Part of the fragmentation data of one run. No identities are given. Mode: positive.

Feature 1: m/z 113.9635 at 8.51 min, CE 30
m/z (Th)	I [%]
51.1911	15.8
51.5084	16.3
54.8671	17.0
66.3480	14.8
67.9231	100.0
75.6018	17.5
90.2579	15.6
97.4205	24.6
97.4270	35.2
103.2081	17.7

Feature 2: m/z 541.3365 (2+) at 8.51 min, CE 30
m/z (Th)	I [%]
80.0547	7.2
87.0441	100.0
89.0597	69.6
97.4223	4.6
102.0675	5.1
113.0594	4.8
117.0912	4.7
131.0699	11.6
133.0858	47.1
175.0965	5.0
177.1120	17.2
199.1249	5.5
206.6304	4.0
207.6390	4.7
221.1384	5.8
228.6435	6.4
229.6513	5.9
250.6566	7.4
251.6642	4.7
272.6699	4.1
514.8121	6.9
523.8171	10.1

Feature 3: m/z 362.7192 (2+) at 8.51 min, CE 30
m/z (Th)	I [%]
58.0419	3.9
59.0497	4.9
67.9686	7.3
73.0288	100.0
73.0653	4.3
80.0547	11.3
87.0440	9.1
89.0597	94.6
102.0676	9.1
117.0542	8.9
124.0809	5.7
133.0858	53.4
146.0936	3.6
155.0993	5.8
177.1120	24.6
199.1255	10.3
205.1076	5.7
221.1386	9.1
340.2096	9.4
340.7102	3.8
459.2778	3.7
503.3081	3.5

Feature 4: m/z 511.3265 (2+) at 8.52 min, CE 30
m/z (Th)	I [%]
73.0288	12.3
80.0548	9.8
87.0441	24.0
89.0597	100.0
102.0674	8.3
103.0387	7.3
124.0804	5.2
131.0700	5.2
133.0857	64.2
155.0992	3.9
177.1120	21.9
199.1247	6.2
207.6388	5.2
221.1385	9.2
229.6512	9.9
243.1524	8.8
251.6638	3.8
265.1647	4.3
472.2863	11.1
480.8005	16.5
481.3011	4.8
494.2973	4.6

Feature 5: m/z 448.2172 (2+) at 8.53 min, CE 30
m/z (Th)	I [%]
68.4348	3.9
84.0807	1.8
86.0965	2.7
87.0442	5.9
89.0598	9.2
97.4205	1.5
97.4261	2.3
103.0387	2.3
133.0857	6.2
149.0234	11.5
158.0798	1.2
177.1115	1.3
193.0494	100.0
194.0528	4.2
237.0756	97.0
238.0787	5.4
281.1017	2.9
325.1281	1.6
413.1817	1.9
431.1903	21.9
432.1932	2.1
448.2182	2.7

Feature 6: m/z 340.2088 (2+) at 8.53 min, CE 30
m/z (Th)	I [%]
58.0419	8.2
59.0498	3.0
68.1353	9.2
73.0287	24.9
80.0546	14.6
87.0441	7.2
89.0597	100.0
97.4197	2.8
97.4258	3.2
101.0596	2.4
102.0673	11.6
107.0699	2.9
111.0728	3.8
124.0805	9.7
133.0858	52.5
137.0596	4.0
146.0939	2.8
155.0986	8.6
177.1120	17.5
199.1254	3.7
221.1389	5.1
283.1731	2.8

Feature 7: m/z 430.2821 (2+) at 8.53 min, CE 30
m/z (Th)	I [%]
73.0287	25.7
80.0546	19.9
87.0441	15.5
89.0597	100.0
102.0674	20.6
124.0807	13.4
133.0857	70.9
149.0232	5.6
155.0987	7.8
177.1118	27.2
193.0493	46.0
199.1249	13.9
207.6384	7.5
221.1384	22.2
229.6516	5.4
237.0755	53.6
243.1513	18.2
251.6640	6.9
265.1647	7.2
384.2343	20.3
384.7366	7.8
413.2561	10.4

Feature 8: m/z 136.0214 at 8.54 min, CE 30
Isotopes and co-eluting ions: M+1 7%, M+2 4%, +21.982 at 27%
m/z (Th)	I [%]
53.1654	47.0
60.8741	57.4
69.8475	72.6
72.4018	50.6
97.4223	75.1
102.6022	51.7
136.0213	100.0

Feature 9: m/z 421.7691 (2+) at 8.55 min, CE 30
m/z (Th)	I [%]
59.0497	6.5
68.0010	22.5
73.0288	29.1
80.0546	25.5
81.3815	4.2
87.0442	20.0
89.0597	100.0
97.4272	7.8
102.0676	18.0
102.5692	6.6
111.1628	4.1
124.0805	4.6
133.0858	59.4
146.0936	5.9
155.0991	6.7
177.1121	26.3
199.1253	6.4
199.6272	5.0
221.1385	24.0
243.1514	7.8
464.8855	4.5
831.6243	4.8

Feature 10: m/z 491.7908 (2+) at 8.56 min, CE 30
m/z (Th)	I [%]
87.0442	19.9
89.0597	100.0
90.0628	10.2
97.4252	9.2
99.5597	8.7
133.0857	54.4
134.0892	6.7
177.1124	24.7
188.1026	7.1
210.1159	11.2
232.1296	12.5
237.0766	17.7
254.1414	9.3
483.2781	17.8
483.7801	7.7
613.3409	8.6
657.3622	11.2
701.3906	20.8
745.4205	19.4
746.4172	7.4
789.4432	9.5
833.4673	11.0

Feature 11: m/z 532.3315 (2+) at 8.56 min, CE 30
m/z (Th)	I [%]
86.0970	4.2
87.0440	100.0
89.0597	91.3
101.0596	92.7
103.0386	20.2
103.0751	4.8
117.0918	6.2
131.0704	9.8
133.0858	40.9
177.1125	14.0
221.1382	9.2
243.1492	5.3
286.7331	5.3
410.7346	4.3
457.2639	9.5
515.3069	28.7
532.3388	28.0
651.5084	4.5
672.8057	5.1
771.3684	5.2
918.1610	5.7
1019.8710	5.3

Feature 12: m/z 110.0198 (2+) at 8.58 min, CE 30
m/z (Th)	I [%]
67.9937	66.1
67.9978	100.0
70.7785	21.9
93.6913	23.1
97.4200	40.8
97.4265	54.1
100.3031	25.5
144.0438	22.7
193.1047	23.6

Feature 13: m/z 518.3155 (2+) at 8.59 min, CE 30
m/z (Th)	I [%]
73.0287	13.4
80.0545	7.9
87.0440	62.3
89.0596	100.0
102.0673	9.0
103.0388	60.9
117.0907	5.8
129.0544	5.7
131.0701	12.7
133.0857	71.5
147.0652	8.5
175.0966	6.7
177.1122	24.8
191.0909	5.9
199.1249	5.6
221.1388	17.0
229.6514	12.1
243.1502	8.6
273.6795	6.4
478.7838	5.9
500.7953	10.3
501.2955	9.7

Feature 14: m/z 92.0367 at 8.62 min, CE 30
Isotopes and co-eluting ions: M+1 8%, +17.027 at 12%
m/z (Th)	I [%]
51.9116	43.4
52.0188	100.0

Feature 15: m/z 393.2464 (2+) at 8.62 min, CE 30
m/z (Th)	I [%]
67.8910	6.4
67.8951	14.4
73.0288	100.0
80.0546	9.9
86.0964	15.8
87.0440	11.9
87.0999	6.1
89.0596	88.5
97.4270	7.7
102.0674	12.9
133.0857	54.6
149.0233	9.2
150.0266	9.6
151.0285	6.3
177.1118	21.7
199.1249	7.5
221.1384	17.5
228.1793	5.2
243.1520	9.5
362.2219	54.5
362.7222	10.6
370.7365	17.0

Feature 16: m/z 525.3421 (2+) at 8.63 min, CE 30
m/z (Th)	I [%]
73.0287	9.0
73.0653	3.3
80.0545	4.0
87.0440	33.5
89.0596	100.0
97.4200	3.1
97.4264	4.1
102.0676	3.9
103.0388	13.7
131.0701	6.5
133.0856	64.1
175.0959	4.0
177.1116	23.2
199.1254	4.0
221.1379	9.1
516.8284	11.0
517.3296	5.1
525.3406	7.2
987.5985	9.1
988.5778	3.7
1004.6205	19.3
1005.6241	8.7

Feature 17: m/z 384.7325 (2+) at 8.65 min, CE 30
m/z (Th)	I [%]
58.0418	3.0
59.0497	7.4
73.0288	100.0
73.0652	4.7
80.0547	10.3
87.0443	11.5
89.0597	88.7
101.0594	8.7
102.0675	9.6
117.0543	7.1
124.0811	5.7
131.0701	3.3
133.0858	48.7
146.0936	4.0
155.0991	5.8
177.1119	23.6
199.1253	13.0
205.1077	3.9
221.1376	10.1
265.1640	3.1
362.2221	10.4
362.7240	4.5

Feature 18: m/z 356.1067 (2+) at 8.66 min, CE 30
m/z (Th)	I [%]
69.0703	2.1
72.4099	1.5
73.0287	1.4
86.2722	1.6
87.0440	9.8
89.0600	3.3
97.0284	13.8
102.7453	1.5
104.7996	1.5
133.0860	2.1
136.0616	100.0
137.0654	3.1
171.0866	1.5
182.0495	26.6
194.0491	15.9
210.3467	1.5
237.0002	1.9
250.1115	31.2
251.1151	5.4
356.1061	13.0
508.9374	1.8
576.1522	2.6

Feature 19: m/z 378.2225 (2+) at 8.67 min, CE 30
m/z (Th)	I [%]
59.0497	47.8
68.0804	36.6
68.0843	22.7
73.0289	100.0
87.0440	27.9
89.0596	79.1
97.4216	31.0
97.4284	18.8
103.0388	49.2
103.0753	15.5
117.0544	42.7
133.0855	35.5
147.0413	12.4
221.6388	12.8
287.6502	11.9
301.1179	11.6
347.1996	22.6
347.6991	12.1
378.2280	11.7
407.8313	10.7
617.9764	13.4
711.5419	11.2

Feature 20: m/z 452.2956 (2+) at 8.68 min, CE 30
m/z (Th)	I [%]
67.9629	12.5
73.0288	23.1
80.0546	23.0
87.0441	18.6
89.0597	100.0
97.4251	8.0
102.0675	22.0
124.0809	9.2
133.0857	64.5
146.0937	6.9
155.0988	13.9
177.1121	32.0
199.1249	15.6
207.6385	6.5
221.1385	28.7
229.6527	9.5
243.1515	18.2
265.1635	8.0
406.2498	10.7
406.7498	5.1
435.2674	10.2
443.7812	7.6

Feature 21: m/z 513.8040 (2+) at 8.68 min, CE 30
m/z (Th)	I [%]
73.0289	7.4
87.0441	13.5
89.0597	100.0
90.0629	9.6
99.5598	8.4
133.0859	57.7
134.0891	7.3
144.0768	6.5
166.0898	6.1
177.1118	25.1
188.1024	8.6
210.1166	13.2
232.1290	15.6
504.8173	9.6
505.2926	15.8
505.7936	9.3
657.3643	7.2
701.3906	12.6
745.4178	19.0
789.4423	18.5
833.4662	15.2
877.4911	9.0

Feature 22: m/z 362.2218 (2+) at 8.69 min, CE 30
m/z (Th)	I [%]
58.0419	7.0
67.9583	7.7
73.0287	28.3
73.0653	3.4
80.0546	18.7
87.0440	11.8
89.0596	100.0
90.0631	3.0
97.4225	5.6
102.0673	12.3
107.0701	2.8
124.0804	7.6
133.0856	52.0
134.0892	3.8
155.0989	8.9
164.1040	3.7
177.1118	20.5
177.6135	3.6
199.1249	9.0
221.1390	8.5
283.1748	3.3
291.1934	3.2

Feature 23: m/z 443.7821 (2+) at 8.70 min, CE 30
m/z (Th)	I [%]
68.2962	13.8
68.3002	10.0
73.0288	22.0
80.0548	10.8
87.0440	19.8
89.0596	100.0
97.4213	11.5
97.4269	7.9
102.0674	14.3
103.0387	9.2
117.0908	51.9
133.0857	51.5
155.0982	11.2
175.1326	30.4
177.1123	29.3
195.1223	20.0
199.1248	7.6
221.1376	16.0
233.1743	7.9
253.1635	17.5
311.2059	9.9
427.2902	63.8

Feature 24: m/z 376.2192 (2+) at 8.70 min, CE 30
m/z (Th)	I [%]
58.0418	9.8
59.0496	18.5
68.0578	7.9
68.0618	18.3
73.0287	73.3
73.0652	6.0
80.0546	30.4
87.0439	16.3
89.0596	100.0
97.4241	14.1
102.0673	30.2
117.0544	20.3
124.0804	15.4
133.0856	69.2
146.0941	11.1
155.0986	7.2
164.1040	4.9
177.1119	26.3
190.1188	4.8
199.1248	10.2
221.1390	5.7
497.2935	4.8

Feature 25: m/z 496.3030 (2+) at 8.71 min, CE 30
m/z (Th)	I [%]
73.0287	14.2
73.0652	4.4
80.0545	9.8
87.0440	37.5
89.0596	100.0
102.0675	10.5
103.0387	84.3
103.0751	6.5
131.0701	10.1
133.0857	58.7
134.0893	4.6
147.0651	7.0
177.1118	24.4
199.1250	7.3
221.1382	13.1
229.6511	6.1
243.1509	6.1
251.6646	6.8
265.1642	4.6
479.2784	6.9
487.7911	19.4
488.2908	7.2

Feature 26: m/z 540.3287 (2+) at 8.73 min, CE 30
m/z (Th)	I [%]
80.0546	8.3
87.0441	57.9
89.0597	100.0
97.4257	8.5
103.0388	67.4
129.0545	5.0
131.0701	10.0
133.0857	66.2
147.0651	9.2
175.0966	6.5
177.1122	21.5
199.1248	7.0
221.1386	10.7
229.6513	8.8
243.1516	7.5
251.6654	10.6
258.6542	5.3
273.6779	4.9
509.8063	5.0
522.8104	13.3
523.3155	8.1
531.8154	6.3

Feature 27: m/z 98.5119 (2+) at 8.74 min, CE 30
m/z (Th)	I [%]
55.0547	12.4
56.0501	7.7
57.0341	6.0
57.9353	13.1
70.0606	5.8
70.0656	19.5
70.3462	5.4
72.9376	15.0
74.3339	6.0
76.9799	6.2
79.0545	28.5
80.0499	6.1
81.0701	100.0
87.0042	17.4
107.0712	5.5
112.7464	5.6
113.9639	15.0
131.9742	14.6
165.8273	6.1
185.3431	5.4

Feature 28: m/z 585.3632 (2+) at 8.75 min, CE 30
m/z (Th)	I [%]
87.0440	100.0
89.0596	62.2
102.0673	6.6
113.0596	4.1
117.0909	5.3
131.0696	10.5
133.0856	48.7
157.0862	3.7
175.0959	4.6
177.1121	15.0
207.6388	3.6
221.1385	5.7
228.6441	7.4
229.6512	5.9
250.6567	7.2
251.6635	4.0
272.6695	4.3
464.1787	3.5
558.8386	6.0
559.3365	4.1
567.8436	6.7
585.3609	8.5

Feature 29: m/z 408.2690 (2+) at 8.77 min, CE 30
m/z (Th)	I [%]
59.0497	58.3
67.9577	47.1
73.0287	15.5
87.0438	10.4
89.0596	80.2
97.4213	19.6
97.4270	10.1
103.0752	62.9
133.0856	51.1
147.1014	12.8
177.1121	16.2
221.1366	9.1
236.6581	10.7
313.1082	48.2
314.1112	8.7
355.1172	100.0
356.1202	12.7
373.1274	59.8
399.7566	18.5
400.2581	9.2
408.2698	8.7
776.3874	8.6

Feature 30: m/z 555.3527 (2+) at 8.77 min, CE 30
m/z (Th)	I [%]
80.0547	10.3
87.0440	21.0
89.0596	100.0
102.0673	7.9
124.0805	4.2
131.0699	3.9
133.0857	63.7
177.1118	26.6
199.1248	8.8
207.6381	5.3
221.1379	13.5
229.6516	7.4
243.1503	7.1
251.6641	7.8
273.6779	3.7
516.3143	9.1
524.8257	14.0
525.3278	5.8
538.3243	3.8
546.8406	6.2
740.4597	4.1
872.5408	3.5

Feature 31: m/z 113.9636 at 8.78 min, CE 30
m/z (Th)	I [%]
56.2918	13.4
60.7886	14.6
67.9138	100.0
68.0062	16.3
90.5842	14.2
97.4215	60.0
97.4284	30.0
109.0524	14.8

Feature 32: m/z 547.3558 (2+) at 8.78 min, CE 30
m/z (Th)	I [%]
80.0549	3.7
87.0441	24.0
89.0597	100.0
90.0631	3.0
97.4234	2.3
102.0676	3.8
103.0388	5.8
117.0909	3.2
131.0703	5.7
133.0858	62.2
134.0892	3.0
175.0965	3.5
177.1121	21.3
199.1241	3.8
221.1383	9.3
243.1513	2.7
538.8422	10.7
539.3420	5.0
547.3599	8.9
1031.6200	6.2
1048.6459	15.0
1049.6456	7.3

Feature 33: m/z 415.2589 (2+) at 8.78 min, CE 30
m/z (Th)	I [%]
68.0900	5.2
73.0288	100.0
73.0651	4.3
80.0546	9.1
87.0440	12.3
89.0597	92.8
97.4239	5.4
102.0676	8.6
117.0545	4.3
124.0803	5.1
131.0703	4.2
133.0858	53.8
177.1119	19.6
199.1248	7.7
221.1379	13.0
228.1455	3.7
243.6507	3.9
265.1639	3.9
384.2353	27.9
384.7377	10.8
392.7485	6.5
393.2502	4.3

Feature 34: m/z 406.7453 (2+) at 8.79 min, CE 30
m/z (Th)	I [%]
58.0419	5.4
73.0288	100.0
73.0654	4.9
74.0321	4.8
80.0547	10.5
87.0440	12.9
89.0597	89.0
97.4240	20.6
102.0673	14.5
117.0546	7.1
124.0810	4.9
133.0858	53.7
155.0996	4.7
177.1121	23.4
199.1254	10.2
213.1587	4.4
221.1380	14.1
243.1510	7.0
243.6507	3.9
384.2354	8.1
384.7366	6.5
503.3046	5.1

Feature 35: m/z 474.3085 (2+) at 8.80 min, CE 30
m/z (Th)	I [%]
67.9168	7.0
73.0288	22.8
80.0547	14.1
87.0442	17.8
89.0597	90.2
102.0675	16.1
133.0859	51.3
146.0937	5.5
149.0233	7.4
155.0990	7.3
177.1120	24.9
193.0494	42.7
199.1251	9.6
207.6384	5.6
221.1385	20.2
229.6515	5.6
237.0757	100.0
243.1515	11.3
428.2607	12.7
436.7753	8.7
457.2802	5.6
465.7953	8.2

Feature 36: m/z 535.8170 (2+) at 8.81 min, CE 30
m/z (Th)	I [%]
87.0442	17.7
89.0597	100.0
90.0628	11.5
99.5597	13.5
133.0856	64.6
134.0892	9.2
154.0862	9.0
177.1119	23.7
193.0498	15.4
210.1160	16.1
232.1294	16.1
237.0763	27.7
299.0608	14.7
526.8246	11.1
527.3052	20.4
535.8220	9.1
701.3914	11.3
745.4170	12.5
789.4429	16.8
833.4691	9.3
877.4985	11.3
921.5221	13.7

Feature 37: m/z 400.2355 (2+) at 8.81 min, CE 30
m/z (Th)	I [%]
59.0497	19.4
73.0288	100.0
73.0654	5.9
87.0441	46.6
89.0597	78.3
101.0595	5.8
103.0389	41.1
103.0752	8.5
117.0543	32.0
124.0806	7.0
131.0696	8.2
133.0858	44.0
147.0652	6.3
175.0969	5.7
177.1125	10.6
180.1013	6.0
221.1385	9.1
369.2111	20.6
382.7188	7.6
383.2172	6.4
503.3077	5.5
771.9961	6.1

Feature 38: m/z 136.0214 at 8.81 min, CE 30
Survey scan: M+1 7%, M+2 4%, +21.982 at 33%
m/z (Th)	I [%]
50.0993	61.5
56.2912	44.3
63.5536	53.6
80.6695	55.7
95.8324	48.3
98.0057	50.8
136.0217	100.0

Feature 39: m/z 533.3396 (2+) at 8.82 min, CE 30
m/z (Th)	I [%]
80.0547	8.9
87.0441	15.6
89.0597	100.0
90.0628	3.6
102.0674	9.8
124.0805	5.3
131.0701	4.1
133.0857	61.3
155.0989	4.4
177.1120	23.3
199.1251	7.8
207.6387	5.0
221.1383	15.3
229.6516	7.4
243.1512	7.5
251.6645	5.9
265.1642	3.8
273.6780	4.3
516.3134	10.4
516.8151	3.6
524.8268	18.2
525.3286	8.5

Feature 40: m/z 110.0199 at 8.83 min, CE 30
m/z (Th)	I [%]
63.2161	16.3
67.9261	100.0
91.4533	15.4
91.5636	13.6
97.4213	46.2
97.4280	34.4
106.5724	17.4

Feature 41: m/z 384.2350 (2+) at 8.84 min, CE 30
m/z (Th)	I [%]
58.0419	5.0
59.0496	4.5
73.0288	27.3
73.0652	3.3
80.0547	16.3
87.0441	13.1
89.0597	100.0
90.0631	4.2
102.0673	9.7
102.5694	3.2
107.0699	2.8
117.0546	4.5
124.0807	8.8
131.0701	2.8
133.0857	54.0
146.0937	3.5
155.0986	7.9
164.1042	5.0
177.1120	24.7
199.1253	9.3
221.1378	8.0
283.1747	4.0

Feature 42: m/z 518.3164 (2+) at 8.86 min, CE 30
m/z (Th)	I [%]
73.0288	10.3
87.0392	5.2
87.0441	41.5
89.0596	100.0
97.4241	8.1
102.0674	10.5
103.0388	80.2
103.0751	6.6
131.0703	10.1
133.0858	68.4
147.0655	6.5
177.1120	26.5
191.0906	4.5
193.0497	5.5
214.6280	4.9
221.1378	8.2
236.6413	6.6
237.0758	7.7
299.0606	7.6
501.2957	7.9
509.8037	18.7
510.3046	8.7

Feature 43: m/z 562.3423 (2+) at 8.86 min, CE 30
m/z (Th)	I [%]
80.0547	8.9
87.0440	51.3
89.0596	100.0
97.4244	5.2
102.0674	5.3
103.0388	63.0
103.0750	6.1
117.0908	5.7
131.0700	11.0
133.0857	66.2
147.0648	10.7
177.1121	24.0
191.0910	6.4
199.1246	6.0
221.1386	9.6
229.6513	9.1
251.6649	7.9
536.3100	7.6
544.8253	14.9
545.3239	10.3
553.8300	7.8
562.3420	15.6

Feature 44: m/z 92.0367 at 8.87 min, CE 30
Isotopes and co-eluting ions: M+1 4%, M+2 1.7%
m/z (Th)	I [%]
52.0187	61.7
68.8281	100.0
89.0017	73.4

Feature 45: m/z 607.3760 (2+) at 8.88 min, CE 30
m/z (Th)	I [%]
87.0440	100.0
89.0597	71.9
102.0673	4.6
113.0591	5.8
117.0908	5.5
131.0701	11.9
133.0857	50.5
155.0990	4.2
177.1120	18.3
221.1382	6.5
228.6437	8.4
229.6514	6.3
250.6563	9.4
251.6641	5.2
272.6701	4.5
273.6760	4.2
359.1595	13.5
580.8537	10.5
581.3481	4.4
589.3013	6.3
589.8551	8.0
607.3769	9.3

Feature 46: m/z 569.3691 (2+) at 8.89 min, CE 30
m/z (Th)	I [%]
80.0547	3.9
87.0440	29.6
89.0596	100.0
90.0629	3.1
97.4262	2.9
102.0674	4.7
103.0388	5.4
117.0906	3.3
131.0698	6.4
133.0857	63.8
134.0892	3.3
175.0966	5.3
177.1118	24.0
221.1382	9.0
243.1508	3.3
538.3258	3.1
560.8542	8.8
561.3555	7.1
569.3703	13.0
1075.6431	4.9
1092.6705	15.2
1093.6726	5.8

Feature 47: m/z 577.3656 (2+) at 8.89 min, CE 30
m/z (Th)	I [%]
80.0546	9.2
86.0964	10.9
87.0440	19.3
89.0596	100.0
102.0674	7.8
124.0803	4.9
131.0701	5.2
133.0857	62.3
143.1178	4.4
155.0989	4.6
177.1118	25.3
199.1245	7.4
221.1382	13.9
229.6515	7.7
243.1512	8.0
251.6642	8.0
273.6767	4.8
538.3237	6.1
546.8397	13.2
568.8539	9.5
569.3528	4.3
779.4291	4.8

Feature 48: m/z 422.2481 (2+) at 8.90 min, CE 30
m/z (Th)	I [%]
59.0497	48.7
68.7365	13.2
73.0288	95.4
73.0651	6.7
87.0441	50.5
89.0597	100.0
97.4238	9.1
103.0391	39.3
103.0753	43.0
109.0573	6.8
117.0545	11.5
129.0547	7.7
131.0704	11.4
133.0857	48.9
147.1017	11.6
177.1124	20.7
205.1068	10.0
221.1390	13.0
390.7321	6.2
404.7307	23.3
405.2352	6.4
771.9520	8.2

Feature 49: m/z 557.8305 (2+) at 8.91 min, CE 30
m/z (Th)	I [%]
87.0442	15.4
89.0597	100.0
90.0630	7.8
133.0856	57.3
134.0890	8.3
166.0896	8.2
177.1118	25.3
210.1163	11.2
221.1383	7.1
232.1291	10.6
254.1414	8.4
548.8439	9.8
549.3156	19.5
549.8169	8.7
557.8311	13.7
745.4188	12.0
789.4467	16.5
833.4690	15.8
877.4961	16.0
878.4952	6.9
921.5236	11.9
965.5539	9.9

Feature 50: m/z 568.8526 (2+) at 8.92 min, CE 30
m/z (Th)	I [%]
80.0547	6.8
87.0441	22.3
89.0597	100.0
90.0630	3.2
102.0672	6.0
103.0388	5.7
124.0804	5.2
131.0701	5.7
133.0858	62.8
155.0987	2.9
175.0959	3.2
177.1120	24.7
199.1251	7.4
207.6380	4.3
221.1383	14.8
229.6514	4.9
243.1513	7.1
251.6638	3.0
265.1651	4.2
283.1748	3.5
560.8484	3.1
1092.6641	3.2

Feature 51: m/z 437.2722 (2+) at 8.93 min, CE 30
m/z (Th)	I [%]
67.9742	4.5
67.9783	4.5
73.0287	100.0
80.0547	6.1
87.0440	15.0
89.0596	89.9
97.4257	5.0
102.0674	8.7
117.0542	7.0
124.0803	4.4
133.0857	53.3
177.1117	21.6
199.1244	6.8
205.1069	5.4
221.1383	12.1
229.6516	5.9
243.1513	9.6
406.2478	31.2
406.7486	9.5
414.7608	13.2
415.2635	5.4
428.7598	4.6

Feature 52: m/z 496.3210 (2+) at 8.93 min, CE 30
m/z (Th)	I [%]
73.0288	24.8
80.0546	15.8
87.0439	21.4
89.0596	100.0
102.0673	15.6
104.1069	6.2
124.0806	12.5
133.0857	61.2
155.0992	5.5
177.1120	28.6
184.0729	27.9
199.1251	16.0
207.6381	9.0
221.1379	19.6
229.6516	11.1
243.1514	14.1
251.6643	10.8
265.1647	7.3
273.6781	7.9
479.2948	7.9
487.8099	8.9
488.3084	5.5

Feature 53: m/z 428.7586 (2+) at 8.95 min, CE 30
m/z (Th)	I [%]
67.8982	8.4
73.0288	93.2
73.0651	4.7
80.0547	11.4
87.0441	17.1
89.0597	100.0
97.4236	7.3
102.0673	10.9
117.0542	8.0
117.0911	4.3
124.0806	6.6
133.0858	56.4
146.0934	4.1
155.0991	4.9
177.1120	22.5
199.1250	8.7
205.1063	4.5
206.1331	4.9
221.1380	15.2
228.1454	4.0
243.1514	4.8
406.2484	5.8

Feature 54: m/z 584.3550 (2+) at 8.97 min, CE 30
m/z (Th)	I [%]
87.0440	50.0
89.0597	100.0
97.4266	6.2
102.0675	7.0
103.0388	65.0
131.0701	11.3
133.0856	69.2
147.0652	12.8
177.1119	24.3
191.0915	6.9
207.6385	6.5
221.1380	11.9
229.6513	10.6
243.1513	7.5
251.6637	8.7
273.6764	6.6
558.3242	5.9
566.8362	17.0
567.3393	10.3
575.8440	7.7
576.3460	7.2
584.3534	19.8

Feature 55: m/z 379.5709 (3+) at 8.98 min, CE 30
m/z (Th)	I [%]
80.0546	22.3
87.0441	13.3
89.0597	100.0
90.0631	3.5
97.4230	8.3
102.0672	18.6
124.0806	13.0
131.0703	3.9
133.0858	74.4
134.0891	5.3
146.0939	4.8
153.5988	3.3
155.0989	12.5
164.1044	3.4
177.1120	35.6
180.1013	4.8
199.1243	11.2
221.1379	15.6
239.1487	4.1
254.1389	6.0
283.1758	4.0
357.0627	4.3

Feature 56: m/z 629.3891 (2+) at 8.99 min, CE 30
m/z (Th)	I [%]
87.0440	100.0
89.0596	71.9
102.0677	3.8
113.0593	8.8
117.0908	5.6
131.0699	15.5
133.0857	52.9
157.0854	4.6
175.0956	4.3
177.1118	21.3
206.6303	5.6
207.6376	3.7
221.1381	7.1
228.6438	7.8
250.6568	7.6
251.6632	5.6
273.6779	3.7
602.8651	11.0
603.3734	4.0
611.8712	10.2
620.3812	3.8
629.3872	13.7

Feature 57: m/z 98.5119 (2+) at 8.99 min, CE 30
m/z (Th)	I [%]
50.6993	6.6
55.0548	20.5
56.0500	8.6
57.9354	15.7
58.0536	8.5
61.7092	8.0
64.6969	7.1
70.0655	17.2
72.9374	14.9
79.0543	32.3
81.0700	100.0
82.3010	7.8
87.0038	19.1
90.9479	8.5
98.5117	8.2
113.9636	17.5
131.9743	10.7
157.5794	8.4
167.0391	8.5
171.3039	7.7

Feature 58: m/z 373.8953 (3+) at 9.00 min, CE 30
m/z (Th)	I [%]
80.0546	25.9
80.5562	2.6
87.0441	13.8
89.0596	100.0
90.0631	4.4
97.4256	4.1
102.0674	26.4
111.0723	3.2
124.0806	15.3
130.0858	2.7
131.0700	2.3
133.0857	73.8
134.0887	3.3
146.0932	7.1
155.0986	7.5
164.1041	2.6
170.0602	2.8
177.1120	27.7
199.1244	4.2
221.1380	6.4
283.1746	4.4
391.0937	2.4

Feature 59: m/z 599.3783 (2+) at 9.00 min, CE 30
m/z (Th)	I [%]
86.0964	4.9
87.0441	21.4
89.0596	100.0
102.0674	9.0
117.0908	3.7
124.0807	5.4
131.0702	5.1
133.0857	72.0
177.1120	26.6
199.1247	5.2
207.6383	5.4
221.1381	13.9
229.6514	10.1
243.1516	7.6
251.6644	8.0
273.6778	6.3
560.3376	4.6
568.8538	11.2
569.3544	3.6
590.8658	12.0
591.3671	7.3
599.3838	4.6

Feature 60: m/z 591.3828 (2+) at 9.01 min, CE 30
m/z (Th)	I [%]
87.0440	24.3
89.0596	100.0
102.0676	4.9
103.0389	6.6
117.0903	3.8
131.0702	6.6
133.0857	68.4
134.0893	3.4
175.0963	4.1
177.1119	26.5
199.1250	7.4
221.1384	15.7
221.6402	3.4
243.1510	5.1
283.1743	3.6
343.1656	13.9
582.8685	10.8
583.3658	5.5
591.3807	10.8
1119.6589	3.6
1136.6957	14.4
1137.7025	4.4

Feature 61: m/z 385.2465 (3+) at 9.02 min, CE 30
m/z (Th)	I [%]
80.0546	22.9
87.0440	22.5
89.0597	100.0
89.8779	4.7
97.4198	10.6
97.4262	14.7
102.0673	19.8
124.0805	18.9
131.0694	7.6
133.0858	85.6
146.0932	8.7
155.0984	12.4
177.1118	41.7
199.1255	14.8
199.6273	6.7
221.1380	20.4
243.1506	7.2
261.0987	7.6
269.1002	5.7
463.7900	4.8
503.3042	6.7
768.0067	5.1

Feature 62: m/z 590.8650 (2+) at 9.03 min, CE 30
m/z (Th)	I [%]
87.0440	23.9
89.0596	100.0
102.0675	6.9
103.0388	7.0
113.0594	2.9
117.0907	4.1
124.0809	4.8
131.0700	6.4
133.0857	73.0
155.0988	4.2
175.0961	4.6
177.1120	28.1
199.1250	7.9
221.1383	16.7
229.6515	4.9
243.1519	5.7
251.6636	2.7
283.1747	3.0
343.1652	9.1
582.8664	3.6
916.5696	2.9
1136.6816	2.9

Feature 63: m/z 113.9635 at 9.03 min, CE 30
m/z (Th)	I [%]
67.8792	100.0
77.1851	13.1
96.2128	12.2
97.4202	27.4
97.4270	35.5

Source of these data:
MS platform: Thermo Scientific Q Exactive Plus
Accession: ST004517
